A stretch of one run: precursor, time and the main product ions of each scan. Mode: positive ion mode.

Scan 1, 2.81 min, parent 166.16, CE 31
very strong (50-100%):
120.10 149.11
strong (20-50%):
138.12
medium (5-20%):
123.11 133.09 134.00 137.12 148.23
weak (0-5%):
119.21 135.04 139.19 147.04

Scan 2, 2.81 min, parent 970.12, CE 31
very strong (50-100%):
929.65 940.43 943.83 944.45
strong (20-50%):
916.66 925.74 930.49 946.84 954.12 957.25 959.96
medium (5-20%):
897.29 922.34 924.37 926.56 936.76 938.74 943.21 947.82 956.21 957.91 959.17

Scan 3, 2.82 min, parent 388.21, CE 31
very strong (50-100%):
371.15

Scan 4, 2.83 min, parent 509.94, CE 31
very strong (50-100%):
454.47 458.80
strong (20-50%):
177.09 205.04
medium (5-20%):
333.13 449.36 501.05
weak (0-5%):
178.18 350.31 493.16 495.65 496.64

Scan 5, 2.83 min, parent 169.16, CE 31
very strong (50-100%):
151.11
strong (20-50%):
150.17

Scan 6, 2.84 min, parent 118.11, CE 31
very strong (50-100%):
72.10

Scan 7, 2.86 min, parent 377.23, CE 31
very strong (50-100%):
243.09
medium (5-20%):
244.12 359.21

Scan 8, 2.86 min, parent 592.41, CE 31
very strong (50-100%):
559.41
strong (20-50%):
531.45 579.24 583.43
medium (5-20%):
217.05 245.15 416.14 483.66 527.01 553.39 563.32
weak (0-5%):
528.14 546.15 562.60 573.15 577.01 578.27

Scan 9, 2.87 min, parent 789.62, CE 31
very strong (50-100%):
708.43 777.54
strong (20-50%):
674.27 691.22 702.38 707.82 725.29 743.59 745.25 751.02 778.31
medium (5-20%):
527.04 535.58 546.06 563.35 592.66 673.30 737.75 739.00 751.80 754.76 771.92

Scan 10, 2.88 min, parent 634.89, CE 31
very strong (50-100%):
559.29 596.21
strong (20-50%):
483.88 552.88 587.88 592.26 623.11 626.02
medium (5-20%):
377.35 431.15 476.07 484.52 566.97 568.62 569.37 592.93 595.58 601.99 610.02 610.88 612.33 624.11

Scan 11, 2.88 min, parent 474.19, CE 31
very strong (50-100%):
346.09 419.80
strong (20-50%):
337.69
medium (5-20%):
259.50 268.24 281.96 346.82 415.93 447.48 451.63 463.63
weak (0-5%):
217.11 245.13 323.89 328.99 332.15 428.00 458.73

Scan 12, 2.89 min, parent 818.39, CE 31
very strong (50-100%):
644.74 768.48 793.46
strong (20-50%):
559.16 755.40
medium (5-20%):
377.31 460.06 478.09 542.27 560.35 569.16 577.19 630.26 645.54 681.80 687.46 736.25 763.45 764.35 767.74 794.35 805.25

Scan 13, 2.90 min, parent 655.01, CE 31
very strong (50-100%):
644.88
medium (5-20%):
478.14 483.88 511.49 552.75 559.11 577.22 595.55 614.78 623.32 627.69 644.23
weak (0-5%):
201.00 377.22 515.85 560.29 611.34 630.19 631.28 638.88

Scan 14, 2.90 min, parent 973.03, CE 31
very strong (50-100%):
929.09 932.63 943.19 946.43
strong (20-50%):
900.03 925.30 930.13 939.60 944.03 944.93 947.25 950.02 950.68 956.76 958.94 959.85 960.64 961.78 962.47
medium (5-20%):
919.89 924.17 957.88

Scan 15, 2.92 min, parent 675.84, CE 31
very strong (50-100%):
235.20 263.11 559.17 610.21
strong (20-50%):
559.92 596.22 602.02 664.39
medium (5-20%):
264.09 334.22 449.33 578.36 592.77 597.15 600.99 605.85 634.66 641.38 650.70 651.67 662.46 663.79

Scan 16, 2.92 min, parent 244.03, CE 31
very strong (50-100%):
198.05
medium (5-20%):
226.88

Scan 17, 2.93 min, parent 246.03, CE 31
very strong (50-100%):
200.00
medium (5-20%):
199.25 201.05 228.95

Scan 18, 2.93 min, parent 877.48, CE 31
very strong (50-100%):
693.52 726.72 791.62 831.07
strong (20-50%):
518.05 649.63 665.66 726.09 792.44 825.15 832.32 833.12 840.86
medium (5-20%):
716.69 717.33 758.72 783.53 801.84 818.56 830.44 862.97 863.81

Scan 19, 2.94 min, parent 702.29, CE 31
very strong (50-100%):
665.63
strong (20-50%):
664.77 666.61 682.43
medium (5-20%):
513.25 518.11 592.74 600.10 605.42 644.19 649.40 678.63 683.90 687.44 693.21
weak (0-5%):
601.07 631.43 641.60 645.01 661.15 667.50 684.89

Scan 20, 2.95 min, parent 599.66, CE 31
very strong (50-100%):
568.76
strong (20-50%):
538.48 586.08 590.63
medium (5-20%):
217.10 245.20 416.18 493.19 527.85 533.93 562.94 590.03
weak (0-5%):
545.16 546.14 564.13 566.13 571.06 586.84

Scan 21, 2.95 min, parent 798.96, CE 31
very strong (50-100%):
787.37
strong (20-50%):
563.13 674.13 691.25 711.53 717.44 753.40 754.51 760.35 786.74
medium (5-20%):
546.23 605.57 606.39 675.13 718.34 739.67 747.26 752.74 755.45 761.10 781.41 783.36

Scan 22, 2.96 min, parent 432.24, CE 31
very strong (50-100%):
415.23

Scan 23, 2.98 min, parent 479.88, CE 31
very strong (50-100%):
346.28 426.75
strong (20-50%):
337.55
medium (5-20%):
245.06 268.04 282.38 323.53 332.08 338.20 416.10 454.53 458.82 469.17
weak (0-5%):
259.37 268.77 290.64 328.96

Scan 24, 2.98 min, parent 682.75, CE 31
very strong (50-100%):
568.68
strong (20-50%):
235.15 263.10 605.29 606.08 617.00
medium (5-20%):
264.18 334.14 449.15 549.96 562.61 578.33 599.67 608.32 611.21 612.84 617.66 641.90 648.25 660.39 673.11 673.79

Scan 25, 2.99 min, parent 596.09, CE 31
very strong (50-100%):
563.52 564.25 587.01
strong (20-50%):
245.00 534.89 582.70
medium (5-20%):
217.06 359.18 416.15 488.71 528.16 530.34 531.19 558.14 569.67 581.93 586.36
weak (0-5%):
542.70 545.52 546.21 568.41 577.44

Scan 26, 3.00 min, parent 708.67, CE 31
very strong (50-100%):
237.18 336.25 495.33 664.89 675.80
strong (20-50%):
578.38 659.18 665.55 671.09 697.12
medium (5-20%):
220.20 269.21 465.25 477.18 496.29 594.34 650.34 656.13 670.21 679.40 680.37 692.84

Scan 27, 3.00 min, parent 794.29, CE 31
very strong (50-100%):
712.57 781.98 782.64
strong (20-50%):
416.18 542.85 563.14 673.34 674.40 691.17 706.76 713.46 732.27 748.23 749.09 750.06 755.74 767.62 776.38 783.34
medium (5-20%):
546.26 599.97 759.22

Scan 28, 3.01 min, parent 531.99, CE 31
very strong (50-100%):
495.24 510.91
strong (20-50%):
462.24 468.06 496.35 505.06 523.12
medium (5-20%):
248.15 297.68 338.16 362.04 424.96 425.83 430.99 473.63 502.52 518.81
weak (0-5%):
248.76 404.27 416.77 417.42 499.37

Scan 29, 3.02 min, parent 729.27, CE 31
very strong (50-100%):
559.33 707.84
strong (20-50%):
377.14 476.22 596.13 670.02 671.15 675.77 708.64
medium (5-20%):
431.14 448.23 449.25 459.19 530.21 547.15 553.32 601.94 650.95 662.27 663.13 716.17 719.76

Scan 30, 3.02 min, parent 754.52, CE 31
very strong (50-100%):
559.23 704.51
strong (20-50%):
577.23 670.28 699.76 703.84 708.30
medium (5-20%):
377.18 478.23 542.17 560.26 578.25 596.21 602.04 630.32 631.36 648.32 669.67 707.68 740.64 741.52 745.04

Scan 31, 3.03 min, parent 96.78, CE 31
very strong (50-100%):
69.20 79.10
strong (20-50%):
55.18 68.47
medium (5-20%):
67.14

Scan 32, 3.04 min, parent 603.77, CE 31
very strong (50-100%):
559.10 559.85
strong (20-50%):
531.30 577.31 588.05 590.37 592.23
medium (5-20%):
201.08 419.79 478.14 488.46 502.74 532.18 550.43 563.57 583.48 589.11 589.75 591.22 593.10 595.74 596.37

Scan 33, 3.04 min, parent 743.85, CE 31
very strong (50-100%):
656.50 662.33 731.73 732.36
strong (20-50%):
416.10 528.19 545.44 546.22 563.13 663.13 673.24 674.19 691.28 692.31 699.33 699.98 705.42 708.60 726.08 728.19
medium (5-20%):
605.27 657.34

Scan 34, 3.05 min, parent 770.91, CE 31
very strong (50-100%):
726.54
strong (20-50%):
693.40 717.08
medium (5-20%):
608.35 649.68 694.24 699.09 720.38 724.45 745.99 758.76
weak (0-5%):
452.51 600.04 609.40 664.24 684.13 687.61 717.99 721.15

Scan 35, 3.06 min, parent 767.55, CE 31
very strong (50-100%):
644.90 755.51 756.46
strong (20-50%):
570.24 674.17 681.71 687.25 699.05 736.30 752.00
medium (5-20%):
520.79 521.45 547.88 556.57 570.96 596.57 663.49 664.44 669.75 688.21 728.35 737.01

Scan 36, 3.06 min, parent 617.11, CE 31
very strong (50-100%):
304.86 608.36
medium (5-20%):
305.82 395.27 412.23 594.19 609.42
weak (0-5%):
296.14 394.35 511.31 569.27 587.06 590.20 591.45

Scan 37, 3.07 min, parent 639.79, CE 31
very strong (50-100%):
520.97 566.91 570.26 570.91 595.43 614.80
strong (20-50%):
483.72 511.72 539.41 552.72 556.06 559.49 561.51 588.48 591.12 591.93 596.68 603.44 605.76 606.42 622.90 627.78

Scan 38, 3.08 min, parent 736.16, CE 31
very strong (50-100%):
377.15 568.66 682.79 717.38
strong (20-50%):
476.11 547.08 605.46 678.18 679.45 711.47 722.78
medium (5-20%):
378.22 431.33 448.26 459.16 530.26 606.32 611.16 660.29 680.29 718.31 723.82

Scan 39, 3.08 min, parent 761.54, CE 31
very strong (50-100%):
568.73 711.22
strong (20-50%):
559.17 577.31 679.22 711.88 717.19 717.96
medium (5-20%):
278.12 377.31 478.20 560.15 605.48 630.15 631.35 649.20 660.27 680.19 706.67 745.61 748.62 749.45

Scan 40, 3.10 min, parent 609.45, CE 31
very strong (50-100%):
568.72
strong (20-50%):
595.22 599.13
medium (5-20%):
201.05 426.70 478.18 495.64 509.88 532.23 538.37 559.25 560.22 565.92 570.79 577.25 578.31 590.72 600.03
weak (0-5%):
430.10 458.85 534.08 561.83

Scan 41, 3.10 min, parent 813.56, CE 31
very strong (50-100%):
726.53
strong (20-50%):
693.35 717.08 791.06
medium (5-20%):
537.50 649.60 694.32 720.22 758.72 766.48 778.39 779.47 788.52 791.76
weak (0-5%):
600.17 684.11 687.38 717.85 721.01 767.46 792.60

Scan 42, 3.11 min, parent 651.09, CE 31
very strong (50-100%):
389.78 390.44
strong (20-50%):
582.35 619.02
medium (5-20%):
345.53 454.27 565.37 569.61 583.34 590.37
weak (0-5%):
295.93 381.24 382.20 439.28 564.41 593.97 611.62 632.74 637.90

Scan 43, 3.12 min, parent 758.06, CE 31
very strong (50-100%):
564.06 707.76
strong (20-50%):
559.23 577.27 674.73 703.42 712.66
medium (5-20%):
377.32 478.16 557.84 560.24 600.75 606.55 630.27 631.28 648.28 655.69 708.77 713.57 743.26 744.28 745.30

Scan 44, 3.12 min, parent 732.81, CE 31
very strong (50-100%):
564.00 674.74 679.34 712.98
strong (20-50%):
377.27 448.16 476.14 601.13
medium (5-20%):
332.21 378.29 430.66 431.31 459.19 530.17 547.40 557.91 606.79 662.26 680.09 706.94 719.02 719.74

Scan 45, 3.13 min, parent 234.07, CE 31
very strong (50-100%):
217.06

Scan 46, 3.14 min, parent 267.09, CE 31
very strong (50-100%):
225.06
strong (20-50%):
208.06 249.10
medium (5-20%):
250.08
weak (0-5%):
207.08

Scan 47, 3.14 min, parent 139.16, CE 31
very strong (50-100%):
111.10 121.20 139.17
medium (5-20%):
83.05 95.17 107.14 110.33 112.26 120.52
weak (0-5%):
93.19

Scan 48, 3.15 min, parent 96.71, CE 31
very strong (50-100%):
69.15 79.13
strong (20-50%):
55.12
medium (5-20%):
67.18
weak (0-5%):
87.10

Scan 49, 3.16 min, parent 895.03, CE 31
very strong (50-100%):
838.00 838.83
strong (20-50%):
813.14
medium (5-20%):
521.02 663.64 669.99 745.25 763.47 789.53 807.63 829.44 830.29 840.11 845.57 846.38 856.75 860.56 869.71 877.42 878.55 881.68 884.52

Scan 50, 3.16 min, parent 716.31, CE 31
very strong (50-100%):
520.97 570.31 670.06
strong (20-50%):
512.26 556.45 559.22 561.67 571.06 605.79 606.42 610.46 634.89 651.02 663.51 701.98 702.67
medium (5-20%):
588.03 596.77 597.57 601.78 630.48 704.19

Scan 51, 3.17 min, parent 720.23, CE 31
very strong (50-100%):
513.49 669.86
strong (20-50%):
478.17 550.37 559.10 560.21 577.31 624.45 662.25 663.01 670.66 705.30
medium (5-20%):
315.20 377.22 450.40 514.19 605.45 613.06 630.33 648.25 699.56 705.95

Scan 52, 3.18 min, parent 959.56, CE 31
very strong (50-100%):
893.05
strong (20-50%):
769.47 770.15 887.06 936.19
medium (5-20%):
460.16 478.16 559.25 630.32 656.55 763.28 824.88 825.50 826.26 892.24 907.46 933.57 935.55 937.26 938.66 944.44 947.70

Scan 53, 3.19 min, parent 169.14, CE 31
very strong (50-100%):
150.09 151.06
weak (0-5%):
141.22

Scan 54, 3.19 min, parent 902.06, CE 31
very strong (50-100%):
852.00 852.70
strong (20-50%):
843.27
medium (5-20%):
521.01 605.38 679.22 728.34 754.32 763.36 784.72 798.67 813.74 816.65 822.56 853.65 855.66 873.61 877.77 878.64 887.16 888.39 889.22

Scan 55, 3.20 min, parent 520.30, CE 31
very strong (50-100%):
503.18

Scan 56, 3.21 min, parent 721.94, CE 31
very strong (50-100%):
520.91 570.58 605.72 679.51 711.42
strong (20-50%):
512.13 561.55 568.63 597.21 617.11 642.00 660.38 663.44
medium (5-20%):
507.24 556.33 606.45 611.29 612.84 637.73 705.69 706.84 712.29

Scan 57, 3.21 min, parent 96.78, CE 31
very strong (50-100%):
69.14 79.18
strong (20-50%):
55.11
medium (5-20%):
97.13
weak (0-5%):
66.97

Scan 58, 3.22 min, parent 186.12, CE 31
very strong (50-100%):
110.09 167.06 169.04
strong (20-50%):
123.09 168.22
medium (5-20%):
111.16 126.16 139.18 140.12 142.99 149.04 151.17 154.02 157.07 158.15 170.01
weak (0-5%):
109.23 125.13 138.26 141.04 153.08 155.13

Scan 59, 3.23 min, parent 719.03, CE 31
very strong (50-100%):
570.48 674.85
strong (20-50%):
521.06 561.52 563.86 606.59 613.63 638.46 655.62 664.01 706.88 707.87
medium (5-20%):
511.84 556.28 556.91 597.15 600.80 605.81 609.13 656.22 663.20 703.78

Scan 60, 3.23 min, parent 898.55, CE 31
very strong (50-100%):
845.26
strong (20-50%):
846.25
medium (5-20%):
521.02 663.42 716.39 727.80 749.88 763.46 794.21 811.84 813.68 817.63 836.12 837.31 851.17 859.57 860.47 863.75 877.65 878.49 885.19 886.95

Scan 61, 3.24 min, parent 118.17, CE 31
very strong (50-100%):
72.07

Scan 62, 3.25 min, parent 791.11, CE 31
very strong (50-100%):
559.18 596.34 708.05 745.04 777.60
strong (20-50%):
559.99 607.26 608.29 625.18 651.16 670.40 689.32 691.29 706.15 707.18 724.28 725.17 728.70 751.36 761.53 778.36
medium (5-20%):
779.25

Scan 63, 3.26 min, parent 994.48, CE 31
very strong (50-100%):
866.54
strong (20-50%):
927.81
medium (5-20%):
822.50 860.62 890.25 950.52
weak (0-5%):
385.11 861.35 883.94

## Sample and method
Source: Rattus norvegicus
Instrument: Thermo Q Exactive Orbitrap
Study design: Study of cerebral metabolite pools in rat brain after acute cocaine injection and after withdrawal following repeated cocaine, compared with controls.
Method: positive mode, reversed phase C18-PFP
Material: brain tissue
Run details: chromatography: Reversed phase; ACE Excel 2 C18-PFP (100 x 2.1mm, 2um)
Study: Cocaine administration and withdrawal
Repository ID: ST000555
